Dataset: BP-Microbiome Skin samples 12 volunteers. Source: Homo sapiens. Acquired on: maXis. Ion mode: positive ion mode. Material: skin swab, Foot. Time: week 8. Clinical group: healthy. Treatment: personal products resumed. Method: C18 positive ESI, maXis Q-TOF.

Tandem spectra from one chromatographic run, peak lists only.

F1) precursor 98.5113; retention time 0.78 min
79.0141,67
96.0064,100

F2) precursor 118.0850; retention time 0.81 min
113.9063,2
118.0843,100

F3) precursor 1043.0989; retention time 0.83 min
105.0688,42
122.0960,100
123.0968,25
174.0584,19
176.1207,14
509.1660,14
677.9696,13
695.9660,14
699.4527,14
789.9758,14
881.6442,14
922.0068,50
923.0139,14
1039.9467,14

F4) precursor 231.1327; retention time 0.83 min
84.0795,50
113.9636,53
126.1132,51
131.0839,54
143.1175,46
152.1503,29
167.0491,61
185.1291,59
189.1211,41
193.9356,28
208.9836,40
211.9367,39
213.1183,100
231.1354,47

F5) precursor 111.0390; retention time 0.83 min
88.0182,65
99.0100,100
101.0996,39
107.0761,22

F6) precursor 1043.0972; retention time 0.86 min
79.0530,17
92.0262,13
103.0539,13
105.0686,28
106.0733,13
122.0961,100
320.9223,13
525.9487,11
577.0266,11
710.6327,13
784.9164,11
922.0069,47
923.0178,15
958.1349,13

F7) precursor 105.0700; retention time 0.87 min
103.0518,27
105.0672,100

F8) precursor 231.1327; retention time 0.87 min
84.0778,28
112.0342,31
126.0905,100
129.0727,27
129.0998,39
136.9241,25
147.0443,32
189.0527,29
189.9805,26
197.1128,27
208.9777,31
213.9586,32
214.1242,26
231.1350,72

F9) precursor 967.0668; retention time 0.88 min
132.9866,43
205.0393,48
212.1103,49
454.9344,39
613.0079,38
648.6240,38
653.4935,38
662.7906,43
677.9666,46
811.5939,43
816.6819,39
883.0197,60
922.0073,100
922.1547,42

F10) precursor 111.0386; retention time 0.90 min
87.0019,47
96.0082,38
97.0101,55
97.0290,100
107.1316,17

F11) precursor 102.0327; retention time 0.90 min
79.0158,56
83.9902,5
84.0503,57
88.0206,100
97.0297,54
99.9833,14

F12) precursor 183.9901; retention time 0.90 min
84.9622,29
113.9611,25
114.9620,24
126.0930,28
131.9720,39
133.9926,25
141.9582,68
143.9629,30
147.0828,25
148.0875,32
159.9696,100
160.9681,25
161.9674,26
177.9828,28

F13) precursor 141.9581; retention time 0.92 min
88.9533,49
98.1236,9
125.1010,100

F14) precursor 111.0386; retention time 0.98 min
91.0276,51
96.0141,50
99.0095,100
102.0131,27
108.0202,45
108.9540,30

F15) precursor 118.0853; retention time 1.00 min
103.0275,10
118.0865,100

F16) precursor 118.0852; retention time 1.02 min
99.0413,13
118.0866,100

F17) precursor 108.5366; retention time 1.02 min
87.0039,95
96.0044,38
98.0152,100
102.9671,39

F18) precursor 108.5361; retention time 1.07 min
90.9461,15
92.2551,4
96.0083,19
98.5121,100
99.9150,10

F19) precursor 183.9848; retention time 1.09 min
88.9139,26
90.9461,29
111.0810,33
113.9679,31
123.1130,28
127.1131,30
141.9562,30
143.9917,26
148.8070,31
148.9744,25
156.1363,31
159.9653,100
160.9713,26
177.9846,59

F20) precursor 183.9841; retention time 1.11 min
97.0316,18
97.9674,37
99.9475,17
99.9654,18
113.9660,22
116.0635,17
119.0877,15
123.0379,18
131.9684,21
137.0986,22
141.9572,100
155.0723,20
159.9691,64
160.0755,26

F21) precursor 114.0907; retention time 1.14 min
82.0989,5
114.0904,100

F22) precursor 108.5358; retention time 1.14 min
87.0055,67
89.9629,52
91.0219,45
96.2617,11
97.5151,52
98.5112,100
99.3423,19

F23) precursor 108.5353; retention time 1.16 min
90.9613,61
96.0054,57
97.5152,45
98.0172,53
98.5100,100

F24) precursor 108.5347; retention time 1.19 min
87.0047,100
89.9610,21
96.8594,89

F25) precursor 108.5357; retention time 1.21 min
89.5052,57
98.5112,100

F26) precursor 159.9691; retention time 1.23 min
84.9622,37
97.9680,50
100.9297,33
113.9647,24
131.9775,24
132.0826,20
132.9751,22
133.0416,13
141.9578,57
143.0627,7
144.0583,24
150.1460,16
159.9670,100

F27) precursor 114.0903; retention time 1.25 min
97.0258,44
114.0905,100

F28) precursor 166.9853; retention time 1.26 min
84.9577,100
120.0802,47
120.9804,50
125.1394,5
130.9670,51
132.8284,27
143.9629,58
144.9569,42
149.0592,55
149.0762,41
151.0944,95
166.9818,44

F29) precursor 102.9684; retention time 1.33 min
79.0166,100
84.9568,42
85.0283,35
88.0213,59
90.0157,35
97.0239,50

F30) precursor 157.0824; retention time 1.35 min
89.8932,5
93.0684,55
97.0669,66
111.1480,56
120.9892,22
139.9578,32
157.0828,100

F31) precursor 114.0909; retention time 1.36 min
104.0490,13
114.0907,100

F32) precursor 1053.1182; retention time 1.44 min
112.0005,35
114.1028,100
132.1136,58
133.1081,45
210.0510,48
227.0881,54
250.0598,42
414.8035,46
485.0862,46
645.9129,46
807.0919,46
943.9726,70
944.0455,44
994.9651,39

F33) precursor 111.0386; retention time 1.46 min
83.0599,64
87.0027,75
88.0237,83
99.0116,100
108.0224,80

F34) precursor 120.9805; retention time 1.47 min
84.9565,72
97.0276,100
102.9669,57
104.0064,76
118.9271,81
120.9803,78

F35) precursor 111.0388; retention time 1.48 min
83.0834,50
87.0033,100
99.0115,64

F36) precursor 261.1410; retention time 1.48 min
97.0629,79
130.0456,47
132.0996,76
143.0174,100
167.0976,46
177.1614,64
180.9092,26
185.0477,50
198.1102,86
230.2111,19
235.0594,57
243.0413,47
245.0941,77
245.1688,49

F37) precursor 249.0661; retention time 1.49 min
91.0541,45
95.0851,45
136.0696,100
193.1223,65
233.0764,50

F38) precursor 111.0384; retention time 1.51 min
87.0028,100
88.0200,92
102.0311,98
111.0369,95

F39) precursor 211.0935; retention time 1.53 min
105.0306,29
119.0856,5
149.0648,54
183.1113,27
194.9362,28
195.1211,100
211.0910,40

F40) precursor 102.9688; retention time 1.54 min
79.5167,37
88.0217,100
89.6408,8
90.5238,7
97.0277,40
100.0324,43

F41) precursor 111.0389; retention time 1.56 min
79.0175,60
82.0196,49
87.0013,51
88.0256,58
90.0082,54
96.0043,61
97.0306,83
99.0107,62
99.0255,26
111.0390,100

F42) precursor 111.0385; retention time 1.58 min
79.0176,69
87.0028,67
88.0238,100
96.0085,68
98.9859,66
99.0128,73
105.0166,75
108.0141,15

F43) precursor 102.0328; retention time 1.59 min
88.0206,100
90.5238,40
96.4236,23
97.0276,36
99.5321,57
100.0330,34

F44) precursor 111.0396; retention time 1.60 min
87.0122,83
96.0096,79
97.0297,41
97.0434,35
99.0127,100
104.0471,29

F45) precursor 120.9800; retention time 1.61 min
84.9604,100
97.0082,58
111.0348,86
120.9773,86

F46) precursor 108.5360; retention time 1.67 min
92.4136,28
96.0101,36
98.5095,100
99.7786,7

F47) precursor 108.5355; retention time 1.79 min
77.9977,100
81.0700,46
87.0056,96
96.0063,94

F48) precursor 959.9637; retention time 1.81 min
238.0868,21
365.1181,22
467.1465,19
515.0999,27
691.1182,29
700.4099,28
796.7736,23
801.9670,23
842.4819,21
853.2020,19
860.3068,26
885.9999,28
912.1252,18
959.9664,100

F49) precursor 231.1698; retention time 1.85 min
106.0643,38
107.0822,42
116.0657,24
132.1032,31
167.0644,22
177.1219,29
185.9333,32
195.1028,8
211.9280,23
213.1133,34
213.1626,5
231.1701,100

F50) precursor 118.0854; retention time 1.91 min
101.0256,17
118.0863,100

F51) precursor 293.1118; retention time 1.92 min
107.0555,50
123.0423,63
136.0717,46
149.0592,50
169.1031,50
171.0813,48
182.0798,50
202.0810,58
203.0997,53
215.0738,47
247.1051,96
275.2513,49
291.0869,55
293.1082,100

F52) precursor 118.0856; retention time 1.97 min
80.9447,10
98.9879,8
118.0846,100

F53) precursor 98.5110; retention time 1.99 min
88.0201,40
90.0063,47
90.5257,100

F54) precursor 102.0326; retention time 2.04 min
79.0141,53
88.0211,66
97.0269,100
99.5277,55

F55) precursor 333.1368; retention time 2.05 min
87.1049,43
134.0272,33
137.0590,40
142.0848,27
149.0596,100
150.0625,31
160.9949,36
197.0814,31
199.1051,31
229.0968,32
230.1994,32
266.0137,29
279.0614,37
283.0908,30

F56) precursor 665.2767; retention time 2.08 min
176.0888,33
199.1048,27
228.1046,32
298.1772,27
349.0740,28
387.1808,98
387.9983,27
456.9332,34
524.6674,28
576.2365,43
577.2547,33
617.0548,35
662.3651,35
665.2739,100

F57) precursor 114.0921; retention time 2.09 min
78.9574,26
79.9835,2
80.5178,34
81.5180,25
114.0897,100

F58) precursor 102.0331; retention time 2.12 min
88.0207,60
88.5243,43
97.0257,49
97.5335,30
99.5301,100

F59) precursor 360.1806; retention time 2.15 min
86.0947,33
87.0974,39
105.0349,39
157.1313,35
163.0753,100
173.0918,37
181.0463,73
198.0516,46
211.1078,41
237.0632,37
243.1313,32
249.7818,33
258.1515,37
343.1826,41

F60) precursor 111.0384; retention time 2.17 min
90.5248,34
96.5017,31
96.6756,13
98.5143,100
100.5127,11
100.5885,19
100.7880,35
108.0161,41
108.5332,37
